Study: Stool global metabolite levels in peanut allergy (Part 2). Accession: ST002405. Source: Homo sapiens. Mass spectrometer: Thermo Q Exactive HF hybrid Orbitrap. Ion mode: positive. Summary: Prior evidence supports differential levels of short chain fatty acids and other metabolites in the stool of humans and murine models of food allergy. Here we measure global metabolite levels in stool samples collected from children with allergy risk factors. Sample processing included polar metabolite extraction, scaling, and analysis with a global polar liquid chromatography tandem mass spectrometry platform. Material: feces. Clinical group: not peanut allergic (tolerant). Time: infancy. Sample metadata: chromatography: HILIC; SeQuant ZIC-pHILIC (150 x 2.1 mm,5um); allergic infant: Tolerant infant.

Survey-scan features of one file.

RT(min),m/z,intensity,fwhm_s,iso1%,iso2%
13.17,240.132,3.3e5,12,7,-
13.17,213.099,2.8e5,36,8,-
13.17,200.140,1.7e5,11,-,-
13.17,278.126,1.2e5,27,19,-
13.17,148.061,1.2e5,9,-,-
13.19,144.983,8.1e5,99,-,-
13.19,213.099,2.6e5,37,9,-
13.19,81.054,2.1e5,82,-,-
13.23,232.141,2.5e5,13,9,-
13.27,164.067,4.0e5,166,8,9
13.27,116.108,3.1e5,17,4,-
13.27,240.133,1.7e5,6,-,-
13.27,136.076,1.4e5,25,-,-
13.27,189.160,1.2e5,13,-,-
13.29,234.078,8.8e5,45,-,-
13.29,163.133,4.4e5,71,-,-
13.29,152.129,2.7e5,52,-,-
13.29,278.124,1.5e5,20,13,-
13.29,159.185,1.4e5,5,-,-
13.29,122.121,1.1e5,5,-,-
13.29,168.946,1.1e5,25,-,-
13.32,304.163,1.2e5,13,17,-
13.32,511.162,1.1e5,23,25,-
13.36,161.129,4.5e5,24,6,-
13.36,122.121,1.7e5,8,-,-
13.36,304.160,1.2e5,16,17,-
13.38,160.147,1.3e5,38,-,-
13.42,144.102,1.9e5,10,-,-
13.42,159.114,1.8e5,9,9,-
13.42,118.066,1.7e5,11,-,-
13.46,166.108,5.1e5,38,5,-
13.46,203.053,1.7e5,13,-,-
13.46,130.087,1.2e5,14,-,-
13.46,105.090,1.1e5,6,-,-
13.48,247.139,2.5e5,15,14,-
13.48,122.121,2.4e5,8,-,-
13.48,219.133,1.3e5,10,13,-
13.51,203.176,1.7e5,13,-,-
13.53,247.141,2.8e5,15,12,-
13.53,219.135,1.6e5,15,11,-
13.55,203.054,1.2e5,9,-,-
13.57,152.129,2.0e5,11,-,-
13.57,203.176,1.9e5,11,13,-
13.59,122.072,2.7e5,5,-,-
13.61,122.121,2.6e5,5,-,-
13.63,159.114,1.4e5,19,-,-
13.65,122.073,2.9e5,16,-,-
13.67,147.113,2.4e5,20,-,-
13.67,466.213,1.4e5,15,18,-
13.67,466.217,1.3e5,12,19,-
13.69,234.077,5.4e5,13,-,-
13.69,118.066,4.4e5,18,-,-
13.69,159.185,1.2e5,4,-,-
13.72,213.099,2.5e5,62,-,-
13.72,103.055,2.3e5,32,10,64
13.72,214.092,1.4e5,115,-,-
13.72,149.118,1.2e5,19,-,-
13.72,180.160,1.0e5,27,-,-
13.74,70.066,1.6e5,5,-,-
13.74,319.160,1.4e5,14,-,-
13.74,150.059,1.1e5,8,-,-
13.76,120.066,7.7e5,7,-,-
13.76,130.087,5.8e5,5,-,-
13.76,133.061,5.2e5,5,-,-
13.76,148.061,4.0e5,5,-,-
13.76,204.087,3.4e5,7,-,-
13.76,203.053,2.1e5,5,-,-
13.76,175.108,1.8e5,4,-,-
13.76,141.066,1.8e5,5,-,-
13.76,175.072,1.6e5,5,-,-
13.76,105.090,1.5e5,13,-,-
13.76,222.098,1.5e5,8,-,-
13.76,159.185,1.4e5,12,6,-
13.76,176.104,1.2e5,8,-,-
13.76,244.078,1.2e5,7,-,-
13.76,115.051,1.2e5,9,-,-
13.76,230.185,1.2e5,8,-,-
13.76,230.188,1.1e5,8,-,-
13.78,319.163,1.3e5,13,21,-
13.78,137.984,1.0e5,23,-,-
13.81,933.317,5.1e5,21,40,15
13.81,928.361,1.7e5,17,42,15
13.81,295.148,1.1e5,40,-,-
13.83,122.121,2.9e5,13,-,-
13.85,287.147,3.3e5,13,15,-
13.85,287.145,2.8e5,14,18,-
13.85,309.127,2.2e5,13,11,-
13.87,86.097,5.9e5,102,-,-
13.87,122.072,2.7e5,17,11,-
13.87,166.108,1.2e5,6,-,-
13.87,264.120,1.1e5,13,-,-
13.89,89.108,7.7e5,17,-,-
13.89,309.130,1.9e5,13,13,-
13.89,319.112,1.7e5,14,16,-
13.89,123.094,1.1e5,9,-,-
13.93,319.115,1.3e5,13,20,-
13.93,180.045,1.2e5,9,-,-
14.02,122.073,2.5e5,17,-,-
14.02,243.074,2.2e5,13,11,-
14.02,103.055,1.4e5,11,6,87
